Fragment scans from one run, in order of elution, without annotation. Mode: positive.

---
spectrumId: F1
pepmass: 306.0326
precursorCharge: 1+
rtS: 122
peak_list:
  104.9856: 0.025
  111.0769: 0.093
  115.0543: 0.023
  120.9683: 0.104
  125.1140: 0.075
  148.1798: 0.039
  151.1408: 0.040
  165.0270: 0.067
  169.1978: 0.049
  185.0566: 0.030
  186.0708: 0.021
  189.1874: 0.038
  194.0818: 0.039
  207.0364: 0.071
  220.2448: 0.035
  221.0776: 0.037
  234.2652: 0.067
  240.9990: 0.026
  245.9884: 0.068
  246.8578: 0.038
  247.7361: 0.080
  260.1802: 0.037
  261.2530: 0.080
  263.1712: 0.047
  266.9235: 0.027
  268.0222: 0.027
  270.0316: 0.288
  271.1215: 0.152
  277.2806: 0.033
  278.9820: 1.000
  287.2025: 0.082
  288.1879: 0.341
  289.2542: 0.279
  301.1625: 0.025

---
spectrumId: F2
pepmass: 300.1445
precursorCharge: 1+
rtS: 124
peak_list:
  94.0841: 0.038
  97.0098: 0.031
  98.0005: 0.090
  98.9042: 0.022
  100.9984: 0.038
  126.0454: 0.046
  155.9987: 0.056
  157.0214: 0.060
  168.0880: 0.021
  169.1168: 0.118
  171.0259: 0.110
  197.1640: 0.025
  199.0940: 0.043
  203.1642: 0.037
  211.1398: 0.025
  212.2116: 0.155
  224.1206: 0.055
  225.1276: 0.022
  227.1385: 0.076
  236.2365: 0.068
  254.8630: 0.244
  256.0394: 0.203
  258.0650: 0.080
  259.0280: 0.073
  264.3309: 0.033
  269.2156: 0.098
  271.1872: 0.143
  273.0749: 0.067
  282.3030: 0.582
  283.2458: 1.000

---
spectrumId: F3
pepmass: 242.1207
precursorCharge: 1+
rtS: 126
peak_list:
  101.0580: 0.043
  127.8825: 0.043
  135.0638: 0.033
  140.0047: 0.023
  154.1794: 0.031
  165.1423: 0.146
  168.9380: 0.037
  181.1371: 0.021
  182.1130: 0.359
  189.1028: 0.063
  196.2285: 0.030
  196.9877: 0.082
  198.0306: 0.031
  200.1802: 0.022
  205.1337: 0.061
  206.1921: 0.032
  207.9654: 0.029
  210.0973: 0.037
  214.1719: 0.088
  215.1030: 0.028
  224.1876: 1.000
  224.8715: 0.364

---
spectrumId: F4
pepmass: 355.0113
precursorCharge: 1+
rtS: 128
peak_list:
  143.0822: 0.020
  194.0131: 0.033
  231.1485: 0.033
  232.2556: 0.025
  239.1045: 0.080
  247.2240: 0.176
  292.9777: 0.306
  293.8539: 0.036
  295.0484: 0.289
  297.0707: 0.025
  309.1406: 1.000
  311.1991: 0.198
  337.0591: 0.570
  338.0908: 0.073

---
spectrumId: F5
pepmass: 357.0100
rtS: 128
peak_list:
  143.0814: 0.016
  160.0606: 0.006
  229.0815: 0.006
  240.9976: 0.005
  247.0924: 0.108
  248.0956: 0.010
  252.9974: 0.019
  267.0128: 0.030
  267.9670: 0.008
  295.0087: 0.015
  295.9933: 0.012
  296.9872: 0.177
  310.0097: 0.010
  311.0028: 0.151
  313.0185: 0.015
  316.8578: 0.017
  326.8546: 0.011
  338.9984: 0.011
  357.0083: 1.000

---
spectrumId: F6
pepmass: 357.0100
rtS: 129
peak_list:
  227.1799: 0.037
  229.2500: 0.078
  245.1434: 0.022
  247.1896: 0.186
  248.1434: 0.032
  252.1650: 0.050
  265.1928: 0.053
  267.0552: 0.029
  283.1954: 0.062
  293.9431: 0.030
  295.0287: 0.573
  295.9363: 0.056
  297.0439: 0.718
  298.1950: 0.044
  310.0825: 0.057
  311.0317: 1.000
  312.0659: 0.067
  313.1236: 0.078
  329.8796: 0.048
  334.2032: 0.037
  338.0804: 0.068
  339.0724: 0.670
  340.1590: 0.049

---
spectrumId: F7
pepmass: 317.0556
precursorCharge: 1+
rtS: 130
peak_list:
  145.0449: 0.025
  189.1892: 0.107
  207.2457: 0.026
  211.1566: 0.041
  213.2632: 0.052
  214.0828: 0.026
  215.1229: 0.026
  231.0691: 0.060
  252.9949: 0.021
  255.0068: 0.048
  256.1862: 0.034
  257.0574: 0.036
  271.0120: 1.000
  271.9281: 0.064
  275.1126: 0.067
  286.1728: 0.044
  288.3622: 0.068
  288.9746: 0.744
  298.3453: 0.107
  299.0943: 0.824
  299.9523: 0.135

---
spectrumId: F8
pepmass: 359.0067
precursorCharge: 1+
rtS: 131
peak_list:
  213.1911: 0.027
  226.1001: 0.021
  247.1487: 0.081
  251.0814: 0.034
  269.1017: 0.024
  296.1000: 0.045
  297.0687: 0.271
  298.0063: 0.135
  298.9503: 0.414
  299.8398: 0.029
  312.0274: 0.069
  313.0064: 0.510
  314.1378: 0.060
  315.0871: 0.107
  317.0802: 0.021
  327.1760: 0.075
  329.2176: 0.066
  339.1851: 0.075
  340.0574: 0.064
  341.0218: 1.000
  342.1486: 0.044
  349.9216: 0.056

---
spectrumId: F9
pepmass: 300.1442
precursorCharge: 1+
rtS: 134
peak_list:
  96.9470: 0.033
  113.0842: 0.040
  114.1056: 0.187
  117.1464: 0.045
  122.9920: 0.085
  168.0705: 0.131
  170.0139: 0.025
  171.2119: 0.033
  171.9100: 0.027
  182.1307: 0.023
  193.1241: 0.067
  197.9481: 0.078
  200.0091: 0.118
  208.0356: 0.023
  216.1943: 0.069
  223.7764: 0.030
  225.2550: 0.021
  229.1851: 0.051
  238.1887: 0.040
  238.9621: 0.021
  240.3006: 0.082
  241.0520: 0.088
  242.1969: 0.049
  247.2115: 0.023
  254.1481: 0.115
  255.1784: 0.059
  256.1066: 0.206
  264.0907: 0.026
  266.2494: 0.024
  267.9462: 0.297
  274.3384: 0.038
  281.0771: 0.034
  282.2263: 1.000
  283.2412: 0.673
  284.1125: 0.037
  285.1914: 0.024

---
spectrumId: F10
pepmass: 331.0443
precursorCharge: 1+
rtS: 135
peak_list:
  186.0704: 0.024
  207.0864: 0.024
  224.9920: 0.043
  243.0989: 0.020
  268.9778: 0.158
  270.8922: 0.047
  282.0329: 0.022
  286.9780: 1.000
  299.2088: 0.043
  312.1288: 0.025
  313.0713: 0.066
  314.1626: 0.038

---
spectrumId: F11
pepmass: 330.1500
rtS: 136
peak_list:
  145.0139: 0.027
  166.0355: 0.023
  186.0428: 0.188
  187.0675: 0.027
  207.0246: 0.413
  225.1382: 0.067
  240.1725: 0.143
  243.0723: 0.028
  253.1309: 0.051
  254.2617: 0.031
  255.1530: 0.029
  258.0946: 0.046
  260.0433: 0.034
  269.0436: 0.185
  270.2290: 0.022
  271.1341: 0.021
  272.0465: 0.065
  281.1230: 0.052
  283.2150: 0.090
  285.1468: 0.054
  287.0871: 1.000
  289.0107: 0.044
  294.2138: 0.027
  295.0721: 0.115
  297.2543: 0.069
  298.1360: 0.495
  311.2457: 0.026
  312.1814: 0.260
  313.1431: 0.608
  327.0977: 0.022

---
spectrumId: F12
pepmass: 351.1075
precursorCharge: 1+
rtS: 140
peak_list:
  143.0885: 0.169
  163.1165: 0.368
  164.1234: 0.298
  171.1199: 1.000
  172.1231: 0.249
  191.0894: 0.257
  192.0958: 0.693
  193.1015: 0.559
  210.1274: 0.304
  211.1336: 0.269
  217.0279: 0.413
  235.0393: 0.372
  254.2353: 0.104
  256.1809: 0.113
  261.0165: 0.190
  263.0336: 0.628
  307.0231: 0.865

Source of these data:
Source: Homo sapiens
Instrument: LTQ Velos ETD
Run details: clinical group: undiagnosed disease network participant (proband or relative); method: LC-MS/MS lipidomics positive mode; material: blood plasma
Project: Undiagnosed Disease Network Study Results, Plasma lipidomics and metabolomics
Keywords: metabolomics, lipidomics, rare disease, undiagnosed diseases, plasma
